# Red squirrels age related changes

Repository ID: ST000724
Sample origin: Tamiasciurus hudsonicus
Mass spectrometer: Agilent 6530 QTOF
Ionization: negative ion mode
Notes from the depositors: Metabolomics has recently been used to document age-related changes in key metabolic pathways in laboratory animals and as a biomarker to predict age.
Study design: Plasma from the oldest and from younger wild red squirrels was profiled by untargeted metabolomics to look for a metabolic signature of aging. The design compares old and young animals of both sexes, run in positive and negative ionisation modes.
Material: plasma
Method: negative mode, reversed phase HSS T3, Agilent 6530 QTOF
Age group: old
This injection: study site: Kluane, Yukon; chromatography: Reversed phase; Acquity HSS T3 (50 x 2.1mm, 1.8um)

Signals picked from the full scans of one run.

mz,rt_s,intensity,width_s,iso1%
245.150,590,9.2e3,8,-
203.129,590,2.3e3,5,-
239.091,591,1.7e3,7,-
180.973,592,2.0e3,110,-
259.118,595,2.8e3,5,16
238.072,598,2.9e3,6,-
185.082,602,2.3e3,5,-
487.306,605,4.2e3,5,26
429.212,605,5.0e3,5,27
523.218,606,2.6e3,7,-
281.083,607,4.2e3,5,20
562.294,608,2.1e3,4,34
478.187,610,2.0e3,5,27
259.118,611,1.7e3,6,-
189.113,611,9.7e3,5,10
159.101,613,1.7e3,6,-
187.097,615,5.1e3,6,9
143.107,615,4.7e3,5,17
275.149,616,2.0e3,14,23
876.411,617,1.6e3,5,41
213.074,619,3.0e3,6,14
203.045,619,1.7e3,6,-
178.977,621,2.6e3,111,-
478.187,623,2.2e3,6,25
185.081,624,2.7e3,8,-
102.956,625,1.7e3,94,-
705.298,626,2.9e3,4,38
695.269,627,2.4e3,4,30
245.139,630,2.1e3,11,-
164.927,632,1.8e3,110,-
261.134,633,4.9e3,5,-
530.736,633,2.7e3,5,72
238.072,634,6.7e3,5,-
271.117,638,2.0e3,5,-
186.114,638,1.8e3,5,-
243.123,644,2.8e3,6,-
207.836,645,3.0e3,107,-
525.234,646,2.6e3,5,34
441.160,646,1.6e3,11,-
187.097,646,3.3e3,5,-
254.067,647,1.7e3,6,-
257.819,647,3.5e3,107,-
487.305,649,5.1e3,5,32
293.103,650,3.3e3,6,25
205.839,650,3.2e3,108,-
349.107,652,9.6e3,5,-
359.136,652,8.3e3,5,20
313.131,652,4.5e3,5,23
351.105,652,3.4e3,5,25
350.110,653,1.9e3,7,-
363.184,654,2.2e3,5,-
363.181,655,2.4e3,5,29
271.050,656,3.3e3,7,-
247.154,656,2.1e3,5,-
125.097,657,5.4e3,5,13
245.056,657,4.8e3,6,-
413.151,657,4.2e3,5,29
276.993,657,3.7e3,6,14
277.065,657,3.6e3,7,-
441.152,657,2.8e3,7,-
399.168,657,2.5e3,5,-
267.039,657,2.3e3,7,-
515.287,657,2.1e3,5,37
351.934,657,1.9e3,4,-
188.224,657,1.8e3,5,-
419.167,657,8.8e3,5,23
311.963,657,6.5e3,6,17
349.937,657,4.5e3,4,-
347.939,657,4.2e3,6,-
435.134,657,2.8e3,4,21
247.055,657,1.9e3,6,-
428.117,657,1.8e3,4,-
160.842,660,5.1e3,239,-
162.839,660,4.9e3,168,-
164.836,660,1.8e3,29,-
162.055,660,1.7e3,5,-
149.060,662,1.9e3,4,-
511.254,664,2.0e3,5,36
434.196,666,2.1e3,5,-
253.105,667,2.0e3,4,-
178.051,670,5.4e3,5,-
548.244,671,3.1e3,5,30
403.104,672,2.5e3,5,-
359.170,674,9.6e3,5,20
271.118,674,2.3e3,8,21
239.101,676,1.7e3,8,-
715.808,676,2.2e3,5,66
211.099,677,2.4e3,4,-
538.215,677,5.0e3,4,36
570.226,677,3.3e3,5,35
560.197,677,2.0e3,5,38
172.105,678,1.7e3,8,-
413.173,680,3.4e3,5,23
423.202,680,2.6e3,5,31
676.278,682,2.5e3,5,52
255.822,682,3.6e3,162,-
309.102,690,3.3e3,14,-
524.226,690,2.0e3,5,-
265.107,695,2.3e3,4,-
445.191,696,5.5e3,10,26
